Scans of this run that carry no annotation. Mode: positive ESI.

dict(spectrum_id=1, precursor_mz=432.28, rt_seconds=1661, ions=[
    (90.0636, 5),
    (98.9847, 77),
    (103.0758, 5),
    (117.0913, 5),
    (119.0858, 51),
    (133.0860, 100),
    (134.0893, 7),
    (135.0805, 22),
    (177.1122, 20),
    (208.9530, 7),
    (210.9501, 5),
    (218.9950, 20),
    (227.2004, 16),
    (260.0341, 7)
])

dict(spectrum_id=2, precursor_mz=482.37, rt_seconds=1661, ions=[
    (117.0914, 10),
    (131.0704, 2),
    (133.0860, 100),
    (141.1638, 8),
    (177.1121, 23),
    (185.1903, 7),
    (227.2005, 30),
    (228.2039, 7),
    (229.2162, 4),
    (327.1997, 3),
    (425.1371, 2)
])

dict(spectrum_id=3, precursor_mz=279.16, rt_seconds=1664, ions=[
    (90.9482, 3),
    (116.9636, 2),
    (118.9428, 20),
    (131.9871, 2),
    (136.9532, 12),
    (149.0233, 28),
    (150.0267, 3),
    (158.9943, 3),
    (160.9895, 52),
    (161.9917, 3),
    (177.0050, 5),
    (179.0000, 100),
    (180.0025, 6),
    (197.0106, 3)
])

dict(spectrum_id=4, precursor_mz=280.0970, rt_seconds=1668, ions=[
    (57.0708, 14),
    (72.9379, 5),
    (90.9483, 8),
    (95.0861, 3),
    (118.9429, 57),
    (136.9533, 36),
    (149.0234, 90),
    (150.0267, 9),
    (160.9896, 50),
    (161.9948, 3),
    (177.0049, 4),
    (179.0002, 100),
    (180.0027, 7),
    (197.0110, 3)
])

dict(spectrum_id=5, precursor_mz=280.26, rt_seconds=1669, ions=[
    (72.9378, 2),
    (90.9482, 3),
    (116.9636, 2),
    (118.9428, 22),
    (131.9870, 2),
    (136.9532, 14),
    (149.0233, 31),
    (150.0267, 3),
    (160.9895, 50),
    (161.9917, 3),
    (177.0051, 4),
    (179.0001, 100),
    (180.0025, 7),
    (197.0106, 3)
])

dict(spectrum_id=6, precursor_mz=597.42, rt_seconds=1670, ions=[
    (133.0862, 6),
    (157.1222, 27),
    (159.1377, 5),
    (175.1328, 48),
    (176.1364, 4),
    (227.2003, 100),
    (228.2039, 17),
    (233.1742, 17),
    (255.2313, 36),
    (256.2345, 4),
    (285.0083, 6),
    (287.0067, 5),
    (299.0608, 4),
    (367.2682, 3)
])

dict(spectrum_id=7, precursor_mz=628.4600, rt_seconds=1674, ions=[
    (87.0446, 3),
    (89.0602, 2),
    (103.0758, 11),
    (117.0913, 3),
    (147.1016, 3),
    (227.2005, 100),
    (228.2040, 16)
])

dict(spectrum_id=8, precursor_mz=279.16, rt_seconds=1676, ions=[
    (90.9482, 3),
    (116.9637, 2),
    (118.9429, 20),
    (136.9532, 13),
    (149.0234, 34),
    (150.0266, 3),
    (158.9942, 3),
    (160.9895, 50),
    (161.9918, 3),
    (177.0051, 5),
    (179.0001, 100),
    (180.0025, 6),
    (197.0106, 3)
])

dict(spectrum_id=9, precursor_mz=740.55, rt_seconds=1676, ions=[
    (167.0556, 6),
    (171.1379, 81),
    (172.1413, 9),
    (199.1692, 5),
    (227.2005, 100),
    (228.2039, 16),
    (283.2629, 26),
    (299.0615, 22),
    (300.0617, 5),
    (309.2785, 22),
    (310.2819, 5),
    (344.9758, 5),
    (359.0282, 9),
    (738.5004, 4)
])

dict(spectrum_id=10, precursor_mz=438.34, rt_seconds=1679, ions=[
    (99.1174, 4),
    (113.0598, 3),
    (117.0915, 7),
    (133.0860, 100),
    (141.1636, 6),
    (177.1120, 23),
    (185.1902, 7),
    (195.1227, 4),
    (227.2004, 31),
    (228.2045, 8),
    (229.2158, 7),
    (239.1485, 4),
    (283.1743, 7),
    (340.3191, 3)
])

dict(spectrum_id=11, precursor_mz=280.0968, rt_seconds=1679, ions=[
    (57.0707, 13),
    (72.9378, 4),
    (81.0705, 3),
    (90.9483, 7),
    (95.0861, 3),
    (118.9429, 55),
    (136.9533, 35),
    (149.0234, 100),
    (150.0267, 10),
    (160.9896, 48),
    (177.0050, 3),
    (179.0001, 100),
    (180.0026, 7),
    (197.0107, 4)
])

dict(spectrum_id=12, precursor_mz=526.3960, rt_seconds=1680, ions=[
    (57.0707, 3),
    (59.0500, 5),
    (71.0863, 3),
    (85.1017, 2),
    (87.0446, 4),
    (89.0603, 16),
    (113.0600, 5),
    (133.0860, 6),
    (184.0731, 2),
    (227.2004, 100),
    (228.2038, 25),
    (229.2063, 3)
])

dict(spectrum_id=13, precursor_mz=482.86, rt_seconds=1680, ions=[
    (104.1075, 2),
    (113.0600, 4),
    (115.0758, 2),
    (117.0913, 6),
    (133.0860, 16),
    (175.1327, 2),
    (177.1121, 3),
    (227.2004, 100),
    (228.2038, 20),
    (229.2060, 2),
    (401.2871, 3),
    (425.1383, 4),
    (425.8276, 4),
    (481.2573, 4)
])

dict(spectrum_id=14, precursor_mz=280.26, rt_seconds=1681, ions=[
    (72.9378, 2),
    (90.9482, 3),
    (116.9636, 2),
    (118.9428, 22),
    (131.9871, 2),
    (136.9532, 14),
    (149.0233, 28),
    (150.0267, 3),
    (160.9895, 51),
    (161.9920, 4),
    (177.0051, 3),
    (179.0001, 100),
    (180.0024, 7),
    (197.0108, 3)
])

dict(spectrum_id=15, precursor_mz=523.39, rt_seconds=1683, ions=[
    (133.0860, 3),
    (184.0733, 3),
    (227.2004, 100),
    (228.2037, 16),
    (299.0613, 3),
    (301.0591, 4),
    (407.8163, 5),
    (425.8269, 10),
    (426.8309, 3),
    (443.8382, 4),
    (481.8155, 4)
])

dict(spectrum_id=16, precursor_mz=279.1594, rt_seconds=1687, ions=[
    (57.0707, 15),
    (90.9482, 3),
    (118.9429, 24),
    (136.9532, 14),
    (149.0233, 100),
    (150.0267, 9),
    (160.9895, 22),
    (177.0050, 2),
    (179.0001, 44),
    (180.0024, 3)
])

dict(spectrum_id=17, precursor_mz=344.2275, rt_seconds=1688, ions=[
    (57.0707, 2),
    (71.0863, 2),
    (89.0603, 12),
    (98.9846, 100),
    (116.9950, 3),
    (133.0860, 5),
    (174.9921, 14),
    (176.9892, 3)
])

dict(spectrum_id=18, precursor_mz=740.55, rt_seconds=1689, ions=[
    (167.0555, 4),
    (171.1379, 79),
    (172.1412, 9),
    (199.1692, 4),
    (227.2004, 100),
    (228.2037, 16),
    (283.2628, 19),
    (299.0615, 15),
    (300.0623, 3),
    (309.2785, 28),
    (310.2815, 6),
    (344.9763, 4),
    (359.0281, 7),
    (724.5562, 7)
])

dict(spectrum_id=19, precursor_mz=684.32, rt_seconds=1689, ions=[
    (167.0557, 5),
    (195.0839, 8),
    (225.0430, 8),
    (227.2005, 100),
    (228.2040, 10),
    (239.0947, 8),
    (255.2317, 26),
    (285.0094, 6),
    (299.0616, 7),
    (355.0693, 6),
    (359.0283, 29),
    (360.0283, 9),
    (389.1604, 5),
    (457.2646, 16)
])

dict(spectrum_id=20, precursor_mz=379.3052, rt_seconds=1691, ions=[
    (57.0707, 24),
    (71.0863, 28),
    (73.0655, 6),
    (83.0862, 3),
    (85.1018, 27),
    (89.0603, 100),
    (90.0636, 5),
    (99.1173, 2),
    (133.0860, 19),
    (227.2011, 3)
])

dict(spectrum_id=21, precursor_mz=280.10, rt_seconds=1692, ions=[
    (118.9428, 5),
    (136.9533, 2),
    (149.0233, 100),
    (150.0266, 10),
    (160.9895, 11),
    (179.0001, 22)
])

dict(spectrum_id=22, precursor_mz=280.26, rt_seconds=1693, ions=[
    (118.9428, 5),
    (136.9533, 3),
    (149.0233, 100),
    (150.0266, 11),
    (160.9895, 11),
    (179.0001, 22)
])

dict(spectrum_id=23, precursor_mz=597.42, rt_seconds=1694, ions=[
    (133.0859, 6),
    (157.1225, 9),
    (171.1383, 2),
    (175.1329, 18),
    (227.2004, 100),
    (228.2036, 16),
    (233.1743, 6),
    (255.2316, 42),
    (256.2351, 7),
    (285.0100, 3),
    (287.0066, 4),
    (299.0614, 2),
    (357.0667, 3),
    (367.2688, 2)
])

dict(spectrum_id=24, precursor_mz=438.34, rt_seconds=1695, ions=[
    (113.0601, 9),
    (133.0861, 28),
    (149.0234, 6),
    (165.9713, 4),
    (177.1123, 6),
    (221.9610, 17),
    (227.2006, 100),
    (228.2039, 20),
    (232.0181, 4),
    (239.9715, 15),
    (253.0159, 7),
    (266.9585, 25),
    (323.0209, 7),
    (340.3210, 5)
])

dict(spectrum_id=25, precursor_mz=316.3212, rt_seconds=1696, ions=[
    (57.0707, 8),
    (70.0659, 6),
    (71.0863, 6),
    (85.1017, 5),
    (88.0763, 18),
    (106.0867, 49),
    (107.0903, 2),
    (187.1115, 3),
    (298.3101, 3),
    (316.3207, 100)
])

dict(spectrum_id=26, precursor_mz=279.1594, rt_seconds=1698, ions=[
    (57.0707, 21),
    (118.9429, 9),
    (136.9532, 5),
    (149.0234, 100),
    (150.0266, 9),
    (160.9895, 9),
    (179.0002, 16)
])

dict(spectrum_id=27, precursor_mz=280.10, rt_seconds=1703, ions=[
    (118.9428, 9),
    (136.9532, 4),
    (149.0233, 100),
    (150.0266, 10),
    (160.9895, 20),
    (179.0001, 39),
    (180.0023, 3)
])

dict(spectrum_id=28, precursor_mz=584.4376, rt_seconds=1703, ions=[
    (59.0500, 14),
    (89.0602, 3),
    (103.0759, 12),
    (227.2005, 100),
    (228.2039, 16)
])

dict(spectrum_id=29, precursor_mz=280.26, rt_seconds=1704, ions=[
    (118.9428, 10),
    (136.9532, 6),
    (149.0233, 100),
    (150.0265, 10),
    (160.9894, 22),
    (179.0000, 44),
    (180.0023, 3)
])

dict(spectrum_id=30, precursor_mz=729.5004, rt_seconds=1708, ions=[
    (57.0707, 2),
    (59.0499, 2),
    (71.0862, 2),
    (87.0446, 3),
    (89.0603, 22),
    (113.0601, 2),
    (133.0860, 5),
    (227.2003, 100),
    (228.2038, 15),
    (255.2314, 3)
])

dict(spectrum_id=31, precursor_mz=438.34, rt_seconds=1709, ions=[
    (95.0861, 3),
    (103.0759, 5),
    (113.0601, 5),
    (133.0861, 12),
    (149.0235, 2),
    (177.1122, 2),
    (221.9611, 3),
    (227.2006, 100),
    (228.2039, 20),
    (239.9718, 4),
    (266.9586, 5),
    (340.3210, 5),
    (357.2612, 3)
])

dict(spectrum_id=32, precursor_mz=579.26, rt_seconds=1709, ions=[
    (133.0861, 11),
    (227.2005, 13),
    (232.1332, 36),
    (234.1129, 10),
    (238.0897, 8),
    (255.2318, 68),
    (260.1281, 67),
    (261.1317, 13),
    (266.0844, 100),
    (267.0875, 16),
    (292.1000, 27),
    (320.0950, 55),
    (321.0981, 11),
    (495.8340, 18)
])

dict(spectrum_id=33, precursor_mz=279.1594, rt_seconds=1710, ions=[
    (57.0707, 19),
    (90.9483, 2),
    (118.9429, 18),
    (136.9533, 10),
    (149.0234, 100),
    (150.0267, 10),
    (160.9895, 15),
    (179.0001, 31),
    (180.0025, 2)
])

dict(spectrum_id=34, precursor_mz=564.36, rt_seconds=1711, ions=[
    (117.0913, 37),
    (125.0001, 74),
    (133.0860, 90),
    (169.0261, 54),
    (175.1329, 19),
    (177.1119, 22),
    (232.1332, 33),
    (260.1279, 57),
    (266.0845, 100),
    (292.1003, 19),
    (407.8171, 31),
    (425.8273, 90),
    (443.8388, 33),
    (481.8169, 61)
])

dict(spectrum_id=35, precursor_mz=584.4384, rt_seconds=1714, ions=[
    (59.0500, 15),
    (89.0604, 4),
    (103.0759, 13),
    (227.2006, 100),
    (228.2039, 16)
])

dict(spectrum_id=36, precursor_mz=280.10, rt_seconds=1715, ions=[
    (118.9429, 11),
    (136.9533, 6),
    (149.0234, 100),
    (150.0267, 10),
    (160.9895, 26),
    (177.0050, 2),
    (179.0002, 55),
    (180.0026, 4)
])

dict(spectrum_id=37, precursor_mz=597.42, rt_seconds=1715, ions=[
    (133.0860, 4),
    (175.1331, 3),
    (227.2005, 100),
    (228.2038, 16),
    (255.2316, 14),
    (256.2353, 2)
])

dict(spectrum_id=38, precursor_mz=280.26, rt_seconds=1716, ions=[
    (118.9429, 11),
    (136.9533, 7),
    (149.0234, 100),
    (150.0267, 10),
    (160.9895, 25),
    (179.0002, 51),
    (180.0025, 4)
])

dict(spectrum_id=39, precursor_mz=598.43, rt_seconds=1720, ions=[
    (133.0860, 4),
    (175.1328, 3),
    (227.2004, 100),
    (228.2038, 17),
    (255.2316, 11),
    (256.2352, 2)
])

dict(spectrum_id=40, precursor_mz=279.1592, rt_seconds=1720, ions=[
    (57.0707, 11),
    (118.9429, 18),
    (136.9533, 10),
    (149.0234, 100),
    (150.0267, 10),
    (160.9895, 16),
    (179.0002, 31)
])

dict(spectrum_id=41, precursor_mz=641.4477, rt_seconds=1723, ions=[
    (57.0708, 2),
    (89.0603, 17),
    (133.0861, 5),
    (227.2005, 100),
    (228.2039, 16),
    (255.2315, 4)
])

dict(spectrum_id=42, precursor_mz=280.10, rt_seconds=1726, ions=[
    (118.9429, 12),
    (136.9533, 7),
    (149.0234, 100),
    (150.0267, 11),
    (160.9895, 29),
    (177.0049, 2),
    (179.0002, 56),
    (180.0026, 4)
])

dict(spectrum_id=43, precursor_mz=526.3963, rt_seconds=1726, ions=[
    (57.0707, 2),
    (59.0500, 3),
    (87.0447, 3),
    (89.0603, 11),
    (113.0601, 3),
    (133.0860, 4),
    (227.2005, 100),
    (228.2039, 24),
    (229.2065, 2)
])

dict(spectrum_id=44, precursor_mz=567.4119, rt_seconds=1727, ions=[
    (57.0707, 2),
    (59.0500, 19),
    (87.0446, 2),
    (89.0604, 3),
    (103.0759, 9),
    (227.2006, 100),
    (228.2040, 16)
])

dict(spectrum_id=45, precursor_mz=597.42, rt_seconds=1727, ions=[
    (133.0861, 3),
    (175.1327, 3),
    (227.2005, 100),
    (228.2039, 16),
    (255.2317, 14),
    (256.2355, 2)
])

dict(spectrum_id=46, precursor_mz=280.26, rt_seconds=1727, ions=[
    (118.9429, 13),
    (136.9532, 7),
    (149.0234, 100),
    (150.0267, 10),
    (160.9895, 28),
    (161.9919, 2),
    (179.0001, 59),
    (180.0025, 4)
])

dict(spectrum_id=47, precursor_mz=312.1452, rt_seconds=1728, ions=[
    (57.0707, 5),
    (59.9911, 5),
    (71.0863, 4),
    (81.0705, 3),
    (88.0222, 39),
    (89.0603, 2),
    (91.0548, 31),
    (95.0861, 3),
    (109.1016, 2),
    (116.0532, 100),
    (117.0569, 5),
    (118.0489, 4),
    (148.0250, 9),
    (149.0233, 12)
])

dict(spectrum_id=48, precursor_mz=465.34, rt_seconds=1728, ions=[
    (105.0340, 3),
    (121.0651, 3),
    (133.0861, 6),
    (167.0556, 4),
    (171.1380, 2),
    (223.0633, 3),
    (225.0427, 3),
    (227.2005, 100),
    (228.2039, 17),
    (249.9923, 4),
    (255.2318, 16),
    (359.0282, 5),
    (360.0288, 8),
    (361.0264, 9)
])

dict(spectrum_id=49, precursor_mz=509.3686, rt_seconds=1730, ions=[
    (57.0707, 3),
    (59.0500, 10),
    (71.0863, 3),
    (85.1018, 2),
    (87.0447, 4),
    (89.0603, 14),
    (95.0861, 2),
    (104.1075, 4),
    (133.0861, 4),
    (184.0733, 5),
    (227.2006, 100),
    (228.2039, 16),
    (255.2318, 14),
    (256.2354, 2)
])

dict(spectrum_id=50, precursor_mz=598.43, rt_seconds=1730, ions=[
    (133.0861, 4),
    (175.1330, 3),
    (227.2005, 100),
    (228.2039, 18),
    (255.2317, 11),
    (256.2355, 3)
])

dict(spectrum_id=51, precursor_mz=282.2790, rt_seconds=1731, ions=[
    (57.0707, 4),
    (69.0706, 4),
    (72.9378, 4),
    (90.9483, 10),
    (118.9429, 58),
    (136.9532, 52),
    (149.0233, 10),
    (150.0267, 11),
    (160.9895, 46),
    (161.9918, 4),
    (179.0001, 100),
    (180.0026, 10),
    (226.8936, 4),
    (280.1727, 7)
])

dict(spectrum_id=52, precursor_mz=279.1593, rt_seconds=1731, ions=[
    (57.0707, 16),
    (72.9378, 2),
    (81.0704, 2),
    (90.9483, 3),
    (95.0861, 3),
    (118.9429, 31),
    (136.9532, 17),
    (149.0233, 100),
    (150.0267, 10),
    (160.9895, 29),
    (177.0050, 2),
    (179.0001, 57),
    (180.0025, 4)
])

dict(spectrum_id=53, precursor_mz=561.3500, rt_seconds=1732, ions=[
    (117.0913, 100),
    (118.0949, 6),
    (133.0861, 48),
    (149.0234, 15),
    (157.1222, 46),
    (175.0761, 9),
    (175.1329, 54),
    (177.1116, 10),
    (227.2003, 6),
    (233.1743, 18),
    (307.2625, 6),
    (417.1379, 11),
    (435.1502, 12),
    (559.3817, 13)
])

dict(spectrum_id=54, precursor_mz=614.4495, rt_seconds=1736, ions=[
    (89.0603, 15),
    (133.0861, 5),
    (227.2005, 100),
    (228.2039, 20)
])

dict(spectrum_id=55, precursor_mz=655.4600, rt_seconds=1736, ions=[
    (157.1223, 7),
    (175.1329, 15),
    (227.2005, 100),
    (228.2038, 16),
    (233.1747, 6),
    (283.2628, 5)
])

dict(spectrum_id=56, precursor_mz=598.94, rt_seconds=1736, ions=[
    (87.0446, 2),
    (89.0602, 10),
    (117.0911, 3),
    (133.0861, 4),
    (227.2003, 100),
    (228.2037, 19),
    (229.2066, 2),
    (255.2312, 3)
])

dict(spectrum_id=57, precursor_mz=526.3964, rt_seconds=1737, ions=[
    (59.0500, 3),
    (87.0447, 3),
    (89.0603, 12),
    (113.0601, 3),
    (133.0861, 4),
    (227.2005, 100),
    (228.2039, 20)
])

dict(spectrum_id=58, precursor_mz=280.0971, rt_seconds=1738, ions=[
    (57.0707, 16),
    (69.0707, 4),
    (81.0704, 4),
    (83.0861, 5),
    (90.9482, 5),
    (95.0861, 4),
    (97.1017, 3),
    (118.9429, 44),
    (136.9532, 27),
    (149.0234, 100),
    (150.0267, 10),
    (160.9895, 38),
    (179.0001, 76),
    (180.0026, 5)
])

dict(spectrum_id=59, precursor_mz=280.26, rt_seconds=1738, ions=[
    (69.0706, 3),
    (81.0705, 3),
    (83.0862, 4),
    (95.0860, 4),
    (97.1017, 4),
    (109.1017, 3),
    (118.9429, 22),
    (136.9533, 13),
    (149.0234, 97),
    (150.0267, 10),
    (160.9895, 48),
    (177.0051, 4),
    (179.0001, 100),
    (180.0026, 7)
])

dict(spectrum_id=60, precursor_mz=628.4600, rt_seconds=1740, ions=[
    (87.0447, 3),
    (89.0602, 2),
    (103.0758, 12),
    (115.0756, 3),
    (117.0914, 5),
    (147.1016, 2),
    (227.2005, 100),
    (228.2039, 15)
])

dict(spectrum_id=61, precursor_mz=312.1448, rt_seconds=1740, ions=[
    (57.0707, 4),
    (59.9911, 5),
    (71.0863, 3),
    (72.0815, 2),
    (81.0705, 3),
    (88.0222, 39),
    (89.0603, 2),
    (91.0548, 15),
    (95.0860, 2),
    (116.0532, 100),
    (117.0567, 6),
    (118.0489, 4),
    (148.0250, 9),
    (149.0232, 6)
])

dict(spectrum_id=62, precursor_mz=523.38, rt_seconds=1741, ions=[
    (133.0860, 4),
    (184.0735, 4),
    (227.2005, 100),
    (228.2039, 17),
    (299.0616, 3),
    (301.0597, 3),
    (407.8169, 7),
    (423.8330, 2),
    (425.8273, 16),
    (426.8323, 5),
    (443.8380, 7),
    (444.8394, 2),
    (481.8159, 7),
    (482.8165, 3)
])

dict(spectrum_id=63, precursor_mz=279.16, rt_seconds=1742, ions=[
    (90.9482, 3),
    (95.0861, 3),
    (109.1016, 3),
    (118.9429, 19),
    (136.9532, 12),
    (149.0234, 99),
    (150.0267, 10),
    (158.9943, 3),
    (160.9895, 49),
    (161.9921, 3),
    (177.0051, 5),
    (179.0001, 100),
    (180.0027, 6),
    (197.0108, 3)
])

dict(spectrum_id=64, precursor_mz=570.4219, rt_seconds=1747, ions=[
    (59.0500, 4),
    (89.0603, 12),
    (133.0862, 4),
    (227.2005, 100),
    (228.2039, 19)
])

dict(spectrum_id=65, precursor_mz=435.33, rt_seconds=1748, ions=[
    (98.9847, 34),
    (103.0757, 3),
    (117.0914, 4),
    (119.0859, 3),
    (131.0705, 4),
    (133.0861, 6),
    (149.0234, 4),
    (161.9971, 2),
    (210.9500, 2),
    (227.2005, 100),
    (228.2039, 17),
    (291.1239, 3),
    (357.2607, 3)
])

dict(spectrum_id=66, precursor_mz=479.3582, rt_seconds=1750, ions=[
    (57.0707, 5),
    (59.0500, 10),
    (71.0863, 4),
    (85.1019, 2),
    (87.0447, 3),
    (89.0603, 15),
    (90.0636, 2),
    (95.0861, 3),
    (103.0759, 5),
    (133.0862, 4),
    (227.2006, 100),
    (228.2040, 16),
    (299.0619, 3),
    (401.2877, 3)
])

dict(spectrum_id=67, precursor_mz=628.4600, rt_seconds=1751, ions=[
    (87.0446, 2),
    (103.0758, 11),
    (115.0757, 2),
    (117.0913, 3),
    (147.1014, 2),
    (227.2004, 100),
    (228.2037, 16)
])

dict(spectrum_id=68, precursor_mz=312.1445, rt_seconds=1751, ions=[
    (57.0707, 5),
    (59.9910, 5),
    (71.0862, 3),
    (81.0705, 3),
    (88.0221, 37),
    (91.0547, 15),
    (95.0861, 2),
    (116.0532, 100),
    (117.0569, 6),
    (118.0488, 4),
    (148.0249, 9),
    (149.0232, 5),
    (167.0524, 6),
    (223.1149, 8)
])

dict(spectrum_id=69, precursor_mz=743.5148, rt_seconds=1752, ions=[
    (57.0707, 3),
    (59.0500, 19),
    (89.0604, 4),
    (103.0758, 13),
    (227.2006, 100),
    (228.2039, 16)
])

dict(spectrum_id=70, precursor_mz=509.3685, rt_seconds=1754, ions=[
    (57.0707, 2),
    (59.0500, 6),
    (71.0863, 2),
    (89.0603, 10),
    (104.1074, 3),
    (133.0862, 3),
    (184.0736, 2),
    (227.2006, 100),
    (228.2039, 17),
    (255.2317, 8)
])

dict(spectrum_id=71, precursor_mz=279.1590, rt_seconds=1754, ions=[
    (57.0707, 17),
    (72.9379, 4),
    (81.0008, 3),
    (90.9483, 4),
    (95.0861, 3),
    (118.9429, 48),
    (136.9533, 24),
    (149.0234, 100),
    (150.0267, 10),
    (160.9895, 42),
    (177.0049, 3),
    (179.0002, 82),
    (180.0030, 6),
    (197.0110, 3)
])

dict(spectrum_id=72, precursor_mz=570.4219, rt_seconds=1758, ions=[
    (59.0500, 6),
    (89.0603, 11),
    (133.0859, 4),
    (227.2005, 100),
    (228.2039, 24),
    (229.2063, 3)
])

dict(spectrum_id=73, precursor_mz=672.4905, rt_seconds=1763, ions=[
    (59.0500, 18),
    (89.0603, 3),
    (103.0759, 15),
    (227.2005, 100),
    (228.2039, 17)
])

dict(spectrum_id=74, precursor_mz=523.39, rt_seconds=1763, ions=[
    (133.0861, 8),
    (184.0733, 4),
    (225.1850, 3),
    (227.2005, 100),
    (228.2039, 17),
    (301.0591, 3),
    (407.8170, 16),
    (408.8215, 4),
    (423.8326, 3),
    (425.8274, 26),
    (426.8323, 7),
    (443.8381, 7),
    (481.8159, 10),
    (482.8170, 4)
])

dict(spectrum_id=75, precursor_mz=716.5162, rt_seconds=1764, ions=[
    (57.0707, 2),
    (59.0500, 25),
    (89.0603, 5),
    (103.0758, 18),
    (227.2006, 100),
    (228.2039, 15)
])

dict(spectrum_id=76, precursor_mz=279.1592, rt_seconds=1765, ions=[
    (57.0708, 17),
    (69.0707, 3),
    (72.9379, 4),
    (81.0706, 3),
    (90.9483, 5),
    (95.0861, 4),
    (118.9429, 42),
    (136.9533, 27),
    (149.0234, 100),
    (150.0268, 9),
    (160.9896, 40),
    (177.0050, 4),
    (179.0002, 80),
    (180.0026, 5)
])

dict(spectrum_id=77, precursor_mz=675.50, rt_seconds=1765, ions=[
    (147.1018, 2),
    (157.1222, 3),
    (175.1330, 6),
    (227.2005, 100),
    (228.2039, 61),
    (229.2065, 8),
    (430.2179, 3),
    (462.1895, 2)
])

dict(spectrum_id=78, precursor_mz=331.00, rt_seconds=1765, ions=[
    (74.0608, 4),
    (98.9847, 100),
    (122.0815, 14),
    (174.9923, 6),
    (176.9892, 5)
])

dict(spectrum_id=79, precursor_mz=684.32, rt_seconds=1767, ions=[
    (157.1223, 58),
    (175.1329, 100),
    (195.0840, 23),
    (225.0420, 11),
    (227.2004, 74),
    (233.1746, 44),
    (239.0938, 12),
    (255.2313, 43),
    (359.0285, 46),
    (360.0287, 21),
    (367.2655, 13),
    (389.1599, 14),
    (457.2641, 46),
    (458.2665, 11)
])

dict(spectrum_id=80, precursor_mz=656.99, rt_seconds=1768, ions=[
    (103.0758, 11),
    (227.2004, 100),
    (228.2038, 19),
    (229.2064, 2)
])

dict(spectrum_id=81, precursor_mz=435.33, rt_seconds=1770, ions=[
    (95.0861, 2),
    (98.9846, 21),
    (103.0758, 3),
    (117.0913, 2),
    (119.0859, 6),
    (131.0704, 3),
    (133.0860, 6),
    (149.0231, 3),
    (195.0836, 5),
    (227.2004, 100),
    (228.2038, 16),
    (357.2606, 3),
    (361.1460, 2),
    (417.2088, 3)
])

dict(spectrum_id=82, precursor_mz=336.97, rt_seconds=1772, ions=[
    (71.0863, 6),
    (89.0603, 5),
    (149.0234, 100),
    (150.0267, 11),
    (171.1380, 5),
    (222.8987, 3),
    (226.8934, 4),
    (236.8779, 32),
    (240.9091, 6),
    (252.8933, 4),
    (253.8800, 8),
    (254.8883, 46),
    (295.9272, 13),
    (308.8997, 3)
])

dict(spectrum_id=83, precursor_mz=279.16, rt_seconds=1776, ions=[
    (81.0705, 3),
    (90.9482, 3),
    (95.0860, 3),
    (109.1016, 2),
    (118.9428, 19),
    (136.9533, 12),
    (149.0233, 76),
    (150.0267, 8),
    (160.9895, 47),
    (161.9937, 3),
    (177.0051, 5),
    (179.0001, 100),
    (180.0026, 6),
    (197.0107, 3)
])

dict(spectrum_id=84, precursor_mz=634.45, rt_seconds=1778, ions=[
    (133.0860, 50),
    (147.0805, 10),
    (165.0911, 14),
    (169.0260, 8),
    (175.1331, 10),
    (177.1125, 11),
    (227.2006, 23),
    (228.2040, 27),
    (229.2069, 19),
    (247.2056, 39),
    (291.2318, 44),
    (292.2353, 8),
    (309.2787, 100),
    (310.2820, 18)
])

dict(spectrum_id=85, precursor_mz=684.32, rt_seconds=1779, ions=[
    (157.1223, 58),
    (159.1380, 9),
    (175.1329, 100),
    (195.0837, 22),
    (227.2004, 80),
    (233.1749, 42),
    (239.0947, 23),
    (255.2318, 32),
    (285.0073, 12),
    (299.0607, 15),
    (359.0280, 71),
    (360.0282, 22),
    (389.1599, 17),
    (457.2625, 45)
])

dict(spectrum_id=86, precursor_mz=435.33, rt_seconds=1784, ions=[
    (98.9847, 17),
    (103.0759, 3),
    (131.0705, 3),
    (133.0861, 5),
    (227.2006, 100),
    (228.2039, 16),
    (357.2611, 3)
])

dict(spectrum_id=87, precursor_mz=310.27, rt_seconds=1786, ions=[
    (81.0705, 2),
    (88.0221, 19),
    (116.0531, 100),
    (148.0249, 9),
    (149.0233, 11),
    (150.0267, 9),
    (207.0312, 2)
])

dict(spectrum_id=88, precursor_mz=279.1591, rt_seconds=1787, ions=[
    (57.0707, 18),
    (72.9378, 4),
    (81.0705, 4),
    (90.9482, 6),
    (95.0860, 5),
    (118.9429, 51),
    (136.9532, 35),
    (149.0233, 99),
    (150.0267, 9),
    (160.9895, 49),
    (177.0049, 5),
    (179.0001, 100),
    (180.0024, 7),
    (197.0105, 4)
])

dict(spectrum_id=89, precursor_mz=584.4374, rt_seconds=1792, ions=[
    (59.0500, 13),
    (103.0759, 12),
    (227.2006, 100),
    (228.2039, 16)
])

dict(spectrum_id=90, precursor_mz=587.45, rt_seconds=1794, ions=[
    (227.2005, 100),
    (228.2038, 63),
    (229.2064, 8)
])

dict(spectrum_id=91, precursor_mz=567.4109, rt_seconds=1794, ions=[
    (59.0500, 12),
    (103.0758, 8),
    (227.2005, 100),
    (228.2039, 16)
])

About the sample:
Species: Theonella swinhoei
Acquired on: Q Exactive
Study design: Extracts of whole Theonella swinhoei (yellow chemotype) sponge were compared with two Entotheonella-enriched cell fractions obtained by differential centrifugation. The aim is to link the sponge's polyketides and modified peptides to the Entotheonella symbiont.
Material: whole sponge
Strain: yellow chemotype
Data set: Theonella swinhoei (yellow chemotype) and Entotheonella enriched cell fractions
